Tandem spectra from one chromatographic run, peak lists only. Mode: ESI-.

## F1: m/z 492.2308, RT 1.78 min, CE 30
256.229 / 1.00; 255.238 / 0.75; 152.998 / 0.48; 303.090 / 0.41; 421.255 / 0.40; 210.150 / 0.31; 233.155 / 0.30; 210.075 / 0.28; 259.244 / 0.25; 199.054 / 0.22; 191.114 / 0.22; 190.099 / 0.22; 168.010 / 0.20; 283.272 / 0.20

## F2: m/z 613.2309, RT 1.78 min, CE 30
103.003 / 1.00; 75.008 / 0.37; 613.237 / 0.30; 537.213 / 0.06

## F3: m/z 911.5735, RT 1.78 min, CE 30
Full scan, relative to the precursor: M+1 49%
722.514 / 1.00

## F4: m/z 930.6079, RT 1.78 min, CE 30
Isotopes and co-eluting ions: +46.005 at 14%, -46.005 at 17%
856.574 / 1.00; 327.232 / 0.21; 930.606 / 0.19; 723.530 / 0.14; 673.343 / 0.12; 811.494 / 0.11; 722.529 / 0.10; 674.359 / 0.09; 283.242 / 0.09; 674.332 / 0.09; 750.558 / 0.08; 741.520 / 0.08; 754.546 / 0.06; 826.667 / 0.05

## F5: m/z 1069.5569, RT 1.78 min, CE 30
1069.562 / 1.00; 880.666 / 0.02; 856.575 / 0.02; 147.999 / 0.02

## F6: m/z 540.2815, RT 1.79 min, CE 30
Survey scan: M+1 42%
351.218 / 1.00; 155.074 / 0.07; 333.198 / 0.05; 179.147 / 0.05; 185.079 / 0.04; 351.126 / 0.04; 315.192 / 0.03; 153.057 / 0.03; 271.203 / 0.03; 167.074 / 0.03; 169.085 / 0.03; 195.137 / 0.02

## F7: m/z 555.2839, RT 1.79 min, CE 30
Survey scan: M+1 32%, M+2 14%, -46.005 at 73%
555.286 / 1.00; 225.008 / 0.01

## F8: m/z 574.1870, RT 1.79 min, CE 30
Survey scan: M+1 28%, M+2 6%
385.122 / 1.00; 156.065 / 0.39; 185.045 / 0.21; 367.114 / 0.21; 555.283 / 0.17; 61.989 / 0.11; 210.042 / 0.08; 208.059 / 0.05; 212.053 / 0.05; 331.081 / 0.05; 226.078 / 0.05; 278.224 / 0.04; 224.089 / 0.04; 358.102 / 0.03

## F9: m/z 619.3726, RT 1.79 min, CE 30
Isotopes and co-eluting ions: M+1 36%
592.364 / 1.00; 619.376 / 0.82; 542.323 / 0.06; 560.340 / 0.06; 421.271 / 0.05

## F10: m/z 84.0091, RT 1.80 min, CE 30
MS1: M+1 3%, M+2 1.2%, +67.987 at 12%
40.021 / 1.00

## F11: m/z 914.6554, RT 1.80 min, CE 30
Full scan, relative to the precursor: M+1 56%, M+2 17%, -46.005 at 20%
810.650 / 1.00; 914.661 / 0.64; 103.003 / 0.17; 725.522 / 0.07; 724.524 / 0.03; 75.007 / 0.03

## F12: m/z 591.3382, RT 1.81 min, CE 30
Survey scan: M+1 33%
564.330 / 1.00; 591.343 / 0.52; 514.290 / 0.06; 532.306 / 0.05; 393.238 / 0.05

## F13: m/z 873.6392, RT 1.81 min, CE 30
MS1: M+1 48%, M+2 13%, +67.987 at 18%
873.641 / 1.00; 61.988 / 0.79; 813.657 / 0.18; 780.603 / 0.08; 780.564 / 0.08; 810.615 / 0.05; 769.593 / 0.05; 854.604 / 0.04; 811.616 / 0.04; 832.560 / 0.03; 823.603 / 0.03; 794.605 / 0.03; 103.001 / 0.03; 711.520 / 0.02

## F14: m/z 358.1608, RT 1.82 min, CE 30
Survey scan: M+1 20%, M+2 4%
142.087 / 1.00; 169.096 / 0.06; 98.096 / 0.06; 169.050 / 0.04; 125.060 / 0.04

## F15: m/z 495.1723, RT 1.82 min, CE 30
181.061 / 1.00; 283.252 / 0.23; 135.076 / 0.09; 306.172 / 0.07; 305.164 / 0.07; 226.161 / 0.06; 225.162 / 0.06; 161.035 / 0.05; 143.032 / 0.05; 128.031 / 0.04; 127.040 / 0.04; 112.038 / 0.04; 226.175 / 0.04; 306.186 / 0.02

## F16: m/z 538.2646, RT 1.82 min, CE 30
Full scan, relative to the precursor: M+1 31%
349.201 / 1.00; 331.186 / 0.17; 153.057 / 0.09; 169.083 / 0.07; 287.197 / 0.06; 111.042 / 0.06; 239.089 / 0.06; 85.028 / 0.05; 177.126 / 0.05; 265.143 / 0.05; 165.053 / 0.05; 149.099 / 0.05; 409.253 / 0.04; 219.093 / 0.04

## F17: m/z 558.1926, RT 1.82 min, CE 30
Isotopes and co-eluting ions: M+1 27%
369.128 / 1.00; 126.056 / 0.29; 192.066 / 0.05; 199.059 / 0.04; 337.105 / 0.03; 226.074 / 0.03; 210.036 / 0.03; 212.056 / 0.03

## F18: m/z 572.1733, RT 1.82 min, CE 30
276.202 / 1.00; 275.199 / 0.54; 112.041 / 0.38; 258.060 / 0.26; 253.096 / 0.13; 61.987 / 0.11; 383.271 / 0.04; 254.102 / 0.04; 339.116 / 0.03; 254.091 / 0.03; 155.072 / 0.02; 65.999 / 0.02

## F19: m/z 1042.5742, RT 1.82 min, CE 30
810.655 / 1.00; 810.682 / 0.60; 853.608 / 0.41; 708.508 / 0.37; 979.501 / 0.33; 248.075 / 0.28; 957.567 / 0.22; 810.627 / 0.15; 766.558 / 0.10

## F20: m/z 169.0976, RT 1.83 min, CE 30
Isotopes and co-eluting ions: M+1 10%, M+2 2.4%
40.020 / 1.00; 43.021 / 0.52

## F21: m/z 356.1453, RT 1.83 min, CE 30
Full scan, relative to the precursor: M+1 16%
123.093 / 1.00; 167.084 / 0.17; 320.239 / 0.08; 140.067 / 0.04; 89.028 / 0.04; 123.047 / 0.03; 338.261 / 0.03; 165.058 / 0.02

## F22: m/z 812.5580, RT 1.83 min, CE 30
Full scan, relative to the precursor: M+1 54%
812.560 / 1.00; 785.549 / 0.10; 752.572 / 0.02; 752.545 / 0.02; 753.524 / 0.01; 632.593 / 0.01; 794.589 / 0.01; 809.958 / 0.01; 794.636 / 0.01; 735.494 / 0.01

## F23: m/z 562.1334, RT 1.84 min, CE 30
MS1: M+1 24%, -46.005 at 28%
212.055 / 1.00; 166.016 / 0.11; 373.076 / 0.11; 231.036 / 0.07; 373.058 / 0.06; 355.201 / 0.03; 153.028 / 0.03; 437.296 / 0.02; 166.026 / 0.02; 147.078 / 0.02

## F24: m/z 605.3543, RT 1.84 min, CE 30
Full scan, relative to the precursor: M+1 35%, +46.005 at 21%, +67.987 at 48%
578.357 / 1.00; 490.332 / 0.73; 605.358 / 0.55; 578.334 / 0.45; 578.382 / 0.14; 546.319 / 0.08; 389.243 / 0.07; 501.184 / 0.05; 94.976 / 0.03; 389.827 / 0.02

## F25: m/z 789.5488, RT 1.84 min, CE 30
61.988 / 1.00; 789.539 / 0.95; 729.576 / 0.34; 550.483 / 0.25; 748.539 / 0.23; 712.560 / 0.17; 281.240 / 0.07; 712.492 / 0.06

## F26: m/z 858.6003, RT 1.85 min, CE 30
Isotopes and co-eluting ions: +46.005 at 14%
858.611 / 1.00; 754.582 / 0.75; 798.639 / 0.63; 784.574 / 0.60; 780.584 / 0.53; 797.631 / 0.31; 103.001 / 0.22; 61.989 / 0.15; 808.643 / 0.11; 754.648 / 0.11; 780.620 / 0.10; 784.647 / 0.09; 782.589 / 0.09; 327.221 / 0.06

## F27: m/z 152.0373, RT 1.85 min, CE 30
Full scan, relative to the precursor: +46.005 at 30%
79.961 / 1.00; 122.035 / 0.29; 79.973 / 0.15

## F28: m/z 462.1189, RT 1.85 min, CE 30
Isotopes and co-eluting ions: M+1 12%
148.006 / 1.00; 70.029 / 0.09; 120.013 / 0.04

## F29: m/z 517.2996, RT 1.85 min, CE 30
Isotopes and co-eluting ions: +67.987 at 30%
281.249 / 1.00; 490.301 / 0.92; 490.280 / 0.30; 206.061 / 0.14; 152.994 / 0.11; 328.217 / 0.07

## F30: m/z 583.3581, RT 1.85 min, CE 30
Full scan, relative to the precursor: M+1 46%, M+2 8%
394.296 / 1.00; 364.284 / 0.05; 346.257 / 0.03; 332.292 / 0.03; 144.068 / 0.03

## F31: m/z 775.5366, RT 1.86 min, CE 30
775.529 / 1.00; 61.990 / 0.89; 715.554 / 0.51; 762.523 / 0.37; 775.548 / 0.19

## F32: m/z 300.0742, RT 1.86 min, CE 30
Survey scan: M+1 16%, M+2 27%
96.960 / 1.00; 75.008 / 0.95; 95.952 / 0.44; 136.989 / 0.41; 103.001 / 0.35; 137.999 / 0.18; 79.957 / 0.12; 112.040 / 0.11; 166.018 / 0.10; 196.068 / 0.07; 72.995 / 0.07; 44.998 / 0.05; 80.014 / 0.05; 111.023 / 0.03

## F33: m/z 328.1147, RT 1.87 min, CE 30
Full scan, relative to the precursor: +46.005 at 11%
139.054 / 1.00; 112.038 / 0.40; 95.061 / 0.34; 141.003 / 0.20; 194.041 / 0.12; 139.016 / 0.07; 40.021 / 0.05

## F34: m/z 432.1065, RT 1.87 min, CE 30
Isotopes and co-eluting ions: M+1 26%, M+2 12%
144.012 / 1.00; 97.969 / 0.11; 143.004 / 0.06

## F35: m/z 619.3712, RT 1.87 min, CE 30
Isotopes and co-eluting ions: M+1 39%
592.362 / 1.00; 619.373 / 0.71; 560.332 / 0.05; 542.327 / 0.05; 421.273 / 0.03

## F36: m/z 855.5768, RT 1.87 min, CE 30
781.597 / 1.00; 778.576 / 0.04; 855.583 / 0.03; 734.523 / 0.03; 780.579 / 0.02

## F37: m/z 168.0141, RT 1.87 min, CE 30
42.000 / 1.00

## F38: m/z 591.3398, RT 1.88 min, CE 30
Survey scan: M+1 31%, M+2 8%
564.333 / 1.00; 591.345 / 0.59; 514.291 / 0.08; 532.308 / 0.06; 393.243 / 0.04

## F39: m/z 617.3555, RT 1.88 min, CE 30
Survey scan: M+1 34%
590.349 / 1.00; 617.358 / 0.61; 540.308 / 0.07; 564.325 / 0.05; 591.348 / 0.04; 558.322 / 0.04

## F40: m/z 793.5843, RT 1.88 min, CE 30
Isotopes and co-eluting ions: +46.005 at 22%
752.559 / 1.00; 303.231 / 0.03

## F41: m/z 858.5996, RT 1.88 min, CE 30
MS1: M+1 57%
754.587 / 1.00; 858.606 / 0.99; 784.570 / 0.88; 327.231 / 0.35; 739.518 / 0.27; 103.002 / 0.22; 784.606 / 0.16; 798.644 / 0.15; 474.350 / 0.15; 752.567 / 0.14; 783.590 / 0.13; 808.625 / 0.10; 735.521 / 0.09; 799.501 / 0.08

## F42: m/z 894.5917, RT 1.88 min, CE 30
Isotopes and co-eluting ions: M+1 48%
790.577 / 1.00; 820.584 / 0.84; 894.593 / 0.42; 732.510 / 0.40; 731.510 / 0.30; 790.532 / 0.24; 775.541 / 0.22; 775.567 / 0.18; 705.492 / 0.17; 820.561 / 0.15; 731.479 / 0.11; 776.563 / 0.10; 820.621 / 0.08; 835.548 / 0.07

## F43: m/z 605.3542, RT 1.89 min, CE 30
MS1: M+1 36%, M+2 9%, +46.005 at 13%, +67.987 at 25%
578.349 / 1.00; 490.339 / 0.60; 605.355 / 0.22; 542.322 / 0.04; 546.344 / 0.03; 78.961 / 0.03

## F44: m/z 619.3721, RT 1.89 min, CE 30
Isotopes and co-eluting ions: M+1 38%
592.364 / 1.00; 619.375 / 0.77; 542.324 / 0.05; 560.338 / 0.04; 421.269 / 0.03

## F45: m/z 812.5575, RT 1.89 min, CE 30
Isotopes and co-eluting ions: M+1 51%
812.561 / 1.00; 785.549 / 0.10; 752.560 / 0.04; 753.507 / 0.01; 738.505 / 0.01; 727.547 / 0.01; 735.512 / 0.01

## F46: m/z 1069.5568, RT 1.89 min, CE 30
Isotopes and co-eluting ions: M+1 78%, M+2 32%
1069.558 / 1.00; 794.599 / 0.01; 898.602 / 0.01; 1066.179 / 0.01

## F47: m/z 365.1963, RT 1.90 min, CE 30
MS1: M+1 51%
273.227 / 1.00; 219.174 / 0.72; 175.114 / 0.64; 97.028 / 0.60; 155.067 / 0.45; 129.020 / 0.41; 123.079 / 0.40; 120.053 / 0.40; 239.129 / 0.37; 150.024 / 0.30; 303.162 / 0.21; 285.150 / 0.20; 65.998 / 0.20; 255.210 / 0.19

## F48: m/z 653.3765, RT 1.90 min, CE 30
464.311 / 1.00; 464.357 / 0.02

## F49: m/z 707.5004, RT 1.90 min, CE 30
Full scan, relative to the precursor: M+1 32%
707.510 / 1.00; 405.266 / 0.05; 303.229 / 0.05; 421.285 / 0.02

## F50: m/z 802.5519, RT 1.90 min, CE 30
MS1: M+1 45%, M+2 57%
752.564 / 1.00; 802.560 / 0.15; 728.558 / 0.06; 750.534 / 0.05; 303.234 / 0.05; 726.561 / 0.04; 750.564 / 0.02

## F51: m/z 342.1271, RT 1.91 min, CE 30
126.055 / 1.00; 153.067 / 0.24; 109.077 / 0.22

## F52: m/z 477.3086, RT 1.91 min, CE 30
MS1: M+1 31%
450.298 / 1.00; 395.254 / 0.51; 464.296 / 0.16; 284.266 / 0.15; 163.030 / 0.07; 162.023 / 0.06; 477.313 / 0.05; 288.118 / 0.03; 283.253 / 0.03; 464.334 / 0.03; 450.349 / 0.03; 346.091 / 0.02; 78.961 / 0.02; 266.104 / 0.02

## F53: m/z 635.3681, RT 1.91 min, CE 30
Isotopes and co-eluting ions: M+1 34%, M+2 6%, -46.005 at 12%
608.360 / 1.00; 635.365 / 0.87; 576.327 / 0.09; 608.397 / 0.04; 283.265 / 0.04; 608.422 / 0.03; 437.278 / 0.02

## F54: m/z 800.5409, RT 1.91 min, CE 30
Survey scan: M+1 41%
750.547 / 1.00; 726.538 / 0.17; 740.566 / 0.10; 800.551 / 0.07; 301.216 / 0.04; 466.335 / 0.03; 726.564 / 0.02

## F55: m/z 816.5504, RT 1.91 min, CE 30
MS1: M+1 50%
712.533 / 1.00; 103.003 / 0.18; 742.518 / 0.11; 755.544 / 0.07; 766.517 / 0.05; 764.531 / 0.04; 754.544 / 0.03; 303.234 / 0.03; 75.008 / 0.02; 766.554 / 0.02; 710.269 / 0.02

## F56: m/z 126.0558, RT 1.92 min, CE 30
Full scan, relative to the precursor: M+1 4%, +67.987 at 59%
41.999 / 1.00

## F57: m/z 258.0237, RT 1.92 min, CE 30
96.961 / 1.00; 60.995 / 0.65; 95.953 / 0.53; 184.037 / 0.49; 98.956 / 0.36; 87.010 / 0.33; 81.955 / 0.32; 154.034 / 0.15; 75.009 / 0.10

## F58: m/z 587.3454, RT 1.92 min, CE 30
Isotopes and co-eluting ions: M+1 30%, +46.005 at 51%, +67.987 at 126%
560.332 / 1.00; 587.348 / 0.99; 462.281 / 0.75; 542.330 / 0.54; 560.271 / 0.34; 148.005 / 0.28; 253.093 / 0.28; 511.211 / 0.26; 162.025 / 0.15; 488.296 / 0.13; 291.201 / 0.10; 253.108 / 0.09

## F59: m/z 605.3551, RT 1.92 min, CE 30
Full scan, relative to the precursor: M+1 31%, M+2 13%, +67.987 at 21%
578.344 / 1.00; 490.325 / 0.59; 605.358 / 0.26; 578.112 / 0.03; 560.351 / 0.03; 520.324 / 0.03; 464.298 / 0.03

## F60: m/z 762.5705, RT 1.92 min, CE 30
726.544 / 1.00; 726.573 / 0.51; 688.397 / 0.14; 559.474 / 0.13

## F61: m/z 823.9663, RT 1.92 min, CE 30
750.547 / 1.00; 301.216 / 0.04; 765.522 / 0.02

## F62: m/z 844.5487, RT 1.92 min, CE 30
770.560 / 1.00; 750.537 / 0.56; 794.596 / 0.42; 794.560 / 0.26; 780.972 / 0.22; 770.598 / 0.22; 784.586 / 0.20; 812.552 / 0.18; 770.529 / 0.17; 682.476 / 0.16; 655.445 / 0.16; 794.541 / 0.13; 740.562 / 0.13; 739.534 / 0.13

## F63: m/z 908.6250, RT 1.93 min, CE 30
745.488 / 1.00; 804.556 / 0.83; 764.551 / 0.59; 794.582 / 0.45; 746.482 / 0.44; 789.542 / 0.28; 750.548 / 0.25; 141.016 / 0.21; 749.542 / 0.17; 143.034 / 0.17; 719.467 / 0.17; 705.497 / 0.14; 327.231 / 0.13; 586.389 / 0.10

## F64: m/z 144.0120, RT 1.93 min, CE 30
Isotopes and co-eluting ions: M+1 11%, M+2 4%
44.025 / 1.00

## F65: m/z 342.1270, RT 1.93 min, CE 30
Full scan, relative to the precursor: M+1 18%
126.055 / 1.00; 109.076 / 0.38; 153.065 / 0.17; 124.043 / 0.03

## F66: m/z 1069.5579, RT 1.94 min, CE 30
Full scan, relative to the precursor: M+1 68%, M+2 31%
1069.562 / 1.00; 1069.666 / 0.01

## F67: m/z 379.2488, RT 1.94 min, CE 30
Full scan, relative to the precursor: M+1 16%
183.100 / 1.00; 75.007 / 0.54; 188.055 / 0.49; 263.089 / 0.48; 245.098 / 0.46; 59.014 / 0.39; 149.039 / 0.32; 233.119 / 0.27; 129.034 / 0.27; 85.029 / 0.25; 159.084 / 0.22; 146.071 / 0.21; 74.994 / 0.20; 155.110 / 0.15

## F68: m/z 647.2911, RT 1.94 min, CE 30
620.384 / 1.00; 620.350 / 0.25; 464.298 / 0.22; 533.155 / 0.14; 75.012 / 0.05; 464.328 / 0.04; 430.129 / 0.04; 253.100 / 0.03

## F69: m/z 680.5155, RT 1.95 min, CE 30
653.508 / 1.00; 680.517 / 0.52; 378.246 / 0.15; 377.240 / 0.08; 136.022 / 0.04; 532.246 / 0.04; 491.290 / 0.03

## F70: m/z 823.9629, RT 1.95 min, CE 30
750.547 / 1.00; 301.214 / 0.02

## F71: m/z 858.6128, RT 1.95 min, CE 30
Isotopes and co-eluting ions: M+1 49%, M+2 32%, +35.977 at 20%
784.576 / 1.00; 858.609 / 0.18; 327.234 / 0.17; 739.510 / 0.10; 283.238 / 0.04; 737.535 / 0.03; 750.548 / 0.03; 781.595 / 0.03; 255.229 / 0.03; 796.614 / 0.02

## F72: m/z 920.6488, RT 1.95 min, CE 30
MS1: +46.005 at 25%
752.579 / 1.00; 893.649 / 0.82; 893.603 / 0.61; 858.600 / 0.53; 893.621 / 0.41; 784.572 / 0.38; 752.552 / 0.25

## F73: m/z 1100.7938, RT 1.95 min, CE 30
1100.786 / 1.00; 333.220 / 0.12

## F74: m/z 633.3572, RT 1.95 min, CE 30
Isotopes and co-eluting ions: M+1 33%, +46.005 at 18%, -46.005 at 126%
606.346 / 1.00; 633.352 / 0.90; 606.378 / 0.39; 556.280 / 0.10; 435.252 / 0.10; 281.244 / 0.09; 253.210 / 0.08; 574.337 / 0.07; 556.304 / 0.06; 444.222 / 0.05; 277.051 / 0.05; 574.301 / 0.05; 61.991 / 0.04; 429.363 / 0.04

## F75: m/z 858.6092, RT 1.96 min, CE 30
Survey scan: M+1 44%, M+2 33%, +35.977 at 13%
784.575 / 1.00; 858.612 / 0.24; 327.233 / 0.23; 739.521 / 0.08

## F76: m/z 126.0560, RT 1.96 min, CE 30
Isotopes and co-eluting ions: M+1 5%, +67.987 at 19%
41.999 / 1.00

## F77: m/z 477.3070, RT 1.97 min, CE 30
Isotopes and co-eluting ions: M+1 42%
450.299 / 1.00; 395.251 / 0.23; 284.271 / 0.08; 283.269 / 0.03; 162.022 / 0.03; 78.958 / 0.03

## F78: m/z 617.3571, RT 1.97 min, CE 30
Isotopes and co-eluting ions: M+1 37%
590.349 / 1.00; 617.354 / 0.59; 558.322 / 0.06; 540.314 / 0.05; 419.258 / 0.03

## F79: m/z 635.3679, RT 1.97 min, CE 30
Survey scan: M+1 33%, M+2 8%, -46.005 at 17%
608.359 / 1.00; 635.370 / 0.76; 283.261 / 0.09; 608.318 / 0.07; 558.315 / 0.07; 617.352 / 0.04; 608.410 / 0.04; 590.343 / 0.04

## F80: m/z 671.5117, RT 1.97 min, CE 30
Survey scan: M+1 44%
671.513 / 1.00; 468.416 / 0.12; 614.454 / 0.06; 535.173 / 0.06; 467.340 / 0.05; 567.211 / 0.05; 148.013 / 0.03; 533.179 / 0.03; 567.193 / 0.02

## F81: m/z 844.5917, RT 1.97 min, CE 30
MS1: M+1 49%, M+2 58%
770.577 / 1.00; 725.528 / 0.13; 792.539 / 0.09; 784.606 / 0.09; 723.503 / 0.07; 780.934 / 0.06; 682.500 / 0.05; 794.559 / 0.05; 724.485 / 0.04; 782.556 / 0.03; 794.589 / 0.03; 784.550 / 0.03; 780.977 / 0.03; 681.474 / 0.03

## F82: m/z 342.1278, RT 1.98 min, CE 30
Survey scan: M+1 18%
126.056 / 1.00; 109.077 / 0.18; 153.068 / 0.11

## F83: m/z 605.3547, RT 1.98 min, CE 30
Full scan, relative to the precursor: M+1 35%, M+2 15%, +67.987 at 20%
578.343 / 1.00; 490.327 / 0.39; 605.364 / 0.27; 546.320 / 0.04; 506.339 / 0.03; 389.253 / 0.02

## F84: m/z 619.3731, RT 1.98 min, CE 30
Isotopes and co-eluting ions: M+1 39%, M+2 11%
592.363 / 1.00; 619.374 / 0.78; 542.325 / 0.07; 560.335 / 0.07; 421.268 / 0.04

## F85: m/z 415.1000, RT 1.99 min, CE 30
182.046 / 1.00; 138.057 / 0.24; 94.067 / 0.06; 242.180 / 0.03; 59.013 / 0.03; 205.149 / 0.03; 155.075 / 0.02

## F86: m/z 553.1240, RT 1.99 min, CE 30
300.062 / 1.00; 442.087 / 0.61; 286.049 / 0.59; 428.069 / 0.45; 317.208 / 0.22; 141.017 / 0.15; 155.069 / 0.14; 141.049 / 0.10; 242.057 / 0.09; 256.079 / 0.09; 382.067 / 0.08; 212.058 / 0.07; 299.115 / 0.07; 111.011 / 0.06

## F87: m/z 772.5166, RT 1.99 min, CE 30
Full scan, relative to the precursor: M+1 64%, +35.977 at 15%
772.515 / 1.00; 712.533 / 0.22; 325.198 / 0.05; 731.560 / 0.03; 684.546 / 0.02; 532.449 / 0.02; 293.170 / 0.02; 486.290 / 0.01; 464.312 / 0.01; 301.227 / 0.01; 712.633 / 0.01; 281.247 / 0.01; 722.500 / 0.01; 619.373 / 0.01

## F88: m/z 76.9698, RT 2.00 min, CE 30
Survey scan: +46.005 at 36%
59.969 / 1.00; 76.970 / 0.34

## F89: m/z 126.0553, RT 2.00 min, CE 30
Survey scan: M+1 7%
41.999 / 1.00

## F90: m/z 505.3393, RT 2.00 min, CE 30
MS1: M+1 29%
478.331 / 1.00; 423.285 / 0.31; 505.341 / 0.04

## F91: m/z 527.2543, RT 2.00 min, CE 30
527.254 / 1.00; 483.216 / 0.81; 478.334 / 0.16; 291.196 / 0.10; 468.188 / 0.07; 331.263 / 0.05; 273.185 / 0.04; 455.217 / 0.04; 253.093 / 0.03; 423.287 / 0.02; 290.185 / 0.02; 478.359 / 0.02; 455.265 / 0.02

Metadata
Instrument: ABI Sciex 6600 TripleTOF
Preparation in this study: Frozen holobiont ground, extracted with methanol/acetonitrile/water (2:2:1), dried, reconstituted in acetonitrile/water; HILIC (BEH Amide) LC-MS/MS on TripleTOF 6600, IDA, positive and negative modes.
Run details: method: HILIC, negative mode; run type: pooled QC; chromatography: HILIC; ACQUITY UPLC BEH Amide (100 x 2.1mm,1.7um); material: Holobiont; sample source: holobiont
Title: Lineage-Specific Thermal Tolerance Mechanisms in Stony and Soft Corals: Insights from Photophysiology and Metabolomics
